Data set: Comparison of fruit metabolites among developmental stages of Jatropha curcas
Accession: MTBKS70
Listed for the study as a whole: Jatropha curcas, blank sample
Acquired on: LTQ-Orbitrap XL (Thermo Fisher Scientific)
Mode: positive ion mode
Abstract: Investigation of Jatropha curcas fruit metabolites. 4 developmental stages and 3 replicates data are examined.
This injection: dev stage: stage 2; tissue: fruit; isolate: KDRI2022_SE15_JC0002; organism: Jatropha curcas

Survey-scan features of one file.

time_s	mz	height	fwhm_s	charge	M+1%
869	215.102	1.2e5	12	-	-
869	202.107	1.1e5	12	-	-
869	492.011	9.9e4	10	-	-
869	1016.430	9.1e4	10	2	108
869	497.054	7.8e4	10	-	-
871	332.181	2.0e5	11	1	16
871	252.637	7.1e4	8	-	-
871	304.186	6.7e4	9	-	-
873	167.089	6.1e5	6	-	-
873	120.081	4.4e5	6	-	-
873	177.034	4.2e5	22	-	-
873	199.060	1.4e5	11	-	-
873	390.187	8.2e4	9	-	-
873	867.213	7.5e4	7	1	49
873	300.289	7.4e4	33	-	-
873	181.049	6.8e4	11	-	-
873	578.117	6.8e4	9	-	-
873	272.160	6.3e4	7	-	-
875	415.218	5.5e5	9	1	19
875	757.197	1.3e5	9	1	44
875	180.136	9.5e4	9	-	-
877	506.150	2.7e5	7	-	-
877	246.145	1.4e5	9	-	-
877	324.129	1.3e5	10	-	-
877	548.256	1.1e5	7	-	-
877	590.267	1.0e5	7	-	-
877	166.092	9.4e4	9	-	-
877	166.082	7.5e4	14	-	-
877	166.096	6.3e4	7	-	-
878	654.203	2.0e5	7	-	-
878	472.181	1.8e5	7	-	-
878	149.060	1.3e5	9	-	-
878	447.208	1.1e5	7	-	-
878	319.102	9.7e4	9	-	-
878	260.160	9.6e4	18	-	-
878	984.168	9.0e4	10	1	62
878	568.202	8.2e4	7	-	-
878	302.171	7.7e4	29	1	17
880	166.089	3.7e5	12	1	15
880	192.581	3.0e5	8	2	21
